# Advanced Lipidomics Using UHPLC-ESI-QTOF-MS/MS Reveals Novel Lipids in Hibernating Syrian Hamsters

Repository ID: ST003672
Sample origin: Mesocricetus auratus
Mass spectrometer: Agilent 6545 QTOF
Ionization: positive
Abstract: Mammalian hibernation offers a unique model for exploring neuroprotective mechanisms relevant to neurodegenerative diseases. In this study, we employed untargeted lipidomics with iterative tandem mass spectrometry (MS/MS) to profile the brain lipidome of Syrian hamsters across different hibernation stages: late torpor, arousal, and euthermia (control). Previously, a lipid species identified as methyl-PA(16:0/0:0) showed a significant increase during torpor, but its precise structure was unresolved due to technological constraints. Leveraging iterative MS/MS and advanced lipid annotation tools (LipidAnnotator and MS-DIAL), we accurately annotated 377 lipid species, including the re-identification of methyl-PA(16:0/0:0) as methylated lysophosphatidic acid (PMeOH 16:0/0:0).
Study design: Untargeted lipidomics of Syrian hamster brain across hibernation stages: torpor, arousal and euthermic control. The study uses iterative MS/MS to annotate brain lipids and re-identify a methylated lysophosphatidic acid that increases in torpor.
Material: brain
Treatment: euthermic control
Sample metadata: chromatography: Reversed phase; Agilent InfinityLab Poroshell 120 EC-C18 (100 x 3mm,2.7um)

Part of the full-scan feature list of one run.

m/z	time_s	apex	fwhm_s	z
327.080	41	4.8e4	4	1
305.098	42	3.6e4	4	1
148.061	43	1.8e5	3	1
130.050	43	1.6e5	4	1
102.055	43	8.4e4	4	1
258.110	43	2.8e4	3	-
310.113	43	2.4e4	3	-
332.095	43	2.2e4	3	-
274.092	43	2.1e4	3	-
292.103	43	1.7e4	3	-
275.053	43	9.5e3	4	-
134.045	43	7.6e3	4	-
113.000	43	6.6e3	4	-
241.081	43	6.2e3	3	-
132.077	44	1.3e6	3	1
162.113	44	3.6e5	4	1
608.385	44	1.7e4	4	1
652.412	44	1.3e4	4	1
263.146	44	1.3e4	6	-
696.437	44	9.4e3	3	1
146.118	44	8.7e3	4	-
160.133	44	8.3e3	5	-
740.463	44	5.9e3	3	-
291.070	44	5.6e3	3	-
104.108	45	7.1e6	5	1
134.118	45	6.3e4	5	1
453.210	45	4.4e4	3	1
409.184	45	4.3e4	3	1
126.022	45	4.0e4	4	-
497.236	45	3.9e4	3	1
170.033	45	3.6e4	3	1
541.262	45	3.2e4	3	1
432.280	45	2.9e4	4	1
476.307	45	2.8e4	4	1
388.254	45	2.4e4	5	1
564.359	45	2.4e4	4	1
136.048	45	2.4e4	4	-
520.333	45	2.3e4	4	-
585.288	45	2.1e4	3	-
154.059	45	1.8e4	3	-
307.044	45	1.7e4	4	1
629.315	45	1.5e4	3	-
207.206	45	1.1e4	3	-
102.092	45	1.0e4	7	1
673.341	45	8.9e3	3	-
169.986	45	7.9e3	4	-
185.960	45	6.8e3	3	-
201.934	45	5.3e3	3	-
365.158	46	3.3e4	3	1
321.131	46	2.1e4	4	-
221.186	46	1.7e4	4	-
344.228	46	1.2e4	4	1
277.105	46	8.2e3	4	1
116.071	46	7.1e3	5	-
207.014	46	6.3e3	4	-
212.958	46	5.7e3	3	-
156.042	46	5.5e3	4	-
137.046	47	1.2e5	5	1
123.055	47	2.4e4	5	1
114.067	47	1.8e4	7	1
175.001	47	1.3e4	5	-
104.071	47	1.0e4	7	-
159.028	47	5.4e3	5	-
120.081	49	1.9e4	4	1
150.055	49	1.4e4	4	-
166.086	49	6.2e3	5	-
316.212	53	1.6e4	4	1
228.196	54	9.3e3	6	1
298.178	54	5.5e3	4	-
184.073	55	1.4e4	28	-
175.119	59	3.8e4	30	-
267.172	60	9.5e3	3	-
227.175	64	8.9e3	196	-
473.266	65	1.1e6	4	1
415.212	65	1.4e5	4	1
432.238	65	6.1e4	4	1
119.090	65	2.6e4	211	1
489.296	65	6.9e3	4	1
156.077	70	9.7e3	37	-
110.071	70	8.5e3	39	-
343.296	74	5.7e3	5	1
224.128	75	7.1e4	209	-
194.118	78	8.2e3	210	-
148.097	79	7.6e3	204	-
225.131	89	9.9e3	209	-
244.264	90	7.2e3	5	1
453.343	92	7.1e3	251	1
223.116	96	5.5e3	165	-
372.311	98	6.2e3	5	1
570.282	99	9.1e3	5	1
340.259	102	1.2e4	388	1
431.348	104	8.5e3	6	1
118.087	109	4.3e5	212	-
222.112	114	3.6e4	204	-
568.339	117	5.8e3	5	1
494.324	118	6.7e3	8	1
544.339	121	1.1e4	5	1
448.342	121	9.7e3	5	1
526.292	123	1.8e4	4	1
288.290	126	7.9e4	5	1
568.340	126	4.0e4	5	1
502.293	127	1.3e4	5	1
544.340	130	7.5e4	5	1
526.293	131	9.8e4	4	1
548.274	131	1.5e4	4	1
570.256	131	6.8e3	5	1
520.338	134	7.1e3	5	1
502.293	135	6.2e4	5	1
524.277	135	1.1e4	5	1
644.494	137	6.6e3	5	1
600.468	140	8.1e3	6	1
491.370	140	7.5e3	7	1
433.317	140	7.2e3	7	1
922.010	141	4.1e4	496	-
556.441	143	9.8e3	5	1
400.342	144	2.2e4	5	1
496.340	145	5.7e4	4	1
402.358	146	6.9e3	196	1
512.415	147	9.2e3	5	1
923.012	147	7.4e3	499	-
468.390	150	1.1e4	6	1
288.290	151	7.8e4	5	1
300.289	152	9.3e3	7	1
388.317	152	5.5e3	5	1
424.363	154	7.9e3	6	1
412.389	155	2.3e4	5	1
426.358	155	2.2e4	5	1
336.326	155	5.9e3	5	1
522.355	156	4.0e4	4	1
554.393	156	2.0e4	5	1
496.341	157	5.1e5	5	1
518.322	157	2.4e4	5	1
428.384	157	1.1e4	6	1
104.107	157	1.0e4	6	1
528.309	159	6.1e3	5	1
410.374	162	2.9e4	5	1
454.293	162	2.5e4	5	1
480.308	162	1.4e4	6	1
352.321	162	1.0e4	5	1
530.324	166	5.9e3	5	1
522.356	167	2.4e5	5	1
544.337	167	1.2e4	6	1
104.107	167	9.2e3	6	-
406.343	168	7.9e3	5	1
348.290	168	7.9e3	5	1
480.309	172	6.0e4	5	1
502.290	172	1.1e4	5	1
530.324	175	1.8e4	4	1
316.321	180	6.8e4	5	1
371.101	184	1.6e4	4	1
554.176	184	1.3e4	4	1
595.202	184	6.7e3	4	1
438.298	185	8.1e3	5	1
128.954	188	7.9e3	356	-
300.289	191	1.1e4	5	1
464.314	193	2.5e4	5	1
416.348	195	5.6e3	5	1
524.371	196	9.7e3	5	1
412.389	197	2.4e4	7	1
428.374	197	1.5e4	5	1
430.389	197	6.5e3	82	1
326.305	202	1.5e4	6	1
384.358	202	8.6e3	6	-
482.324	202	6.2e3	5	1
316.321	206	3.6e4	5	1
452.394	206	5.9e3	96	1
524.372	208	9.7e4	4	1
546.353	208	6.0e3	5	1
104.107	208	5.4e3	6	-
353.267	213	7.3e4	6	1
482.324	213	6.2e4	4	1
331.284	213	1.5e4	4	1
727.600	213	1.3e4	6	1
504.306	213	1.2e4	5	1
683.543	213	8.6e3	5	1
369.240	213	6.9e3	6	1
526.288	213	6.6e3	5	1
313.274	213	6.2e3	4	1
550.387	214	1.0e4	5	1
508.340	219	1.0e4	5	1
444.380	224	2.5e5	4	1
228.196	224	2.1e4	5	1
408.309	224	1.2e4	5	1
628.195	225	3.5e4	5	1
669.221	225	1.7e4	4	1
466.329	234	9.2e3	6	1
408.308	235	9.1e3	5	-
444.380	236	2.1e5	5	1
228.196	236	1.5e4	5	1
381.297	252	1.3e4	4	-
382.441	253	9.3e4	44	1
497.395	258	7.4e3	5	1
702.213	259	4.5e4	4	1
743.240	259	2.3e4	4	1
381.298	260	9.4e4	6	1
391.284	260	3.8e4	6	1
359.316	260	3.2e4	4	1
449.337	260	1.9e4	8	1
376.342	260	1.3e4	4	-
739.606	260	1.1e4	6	1
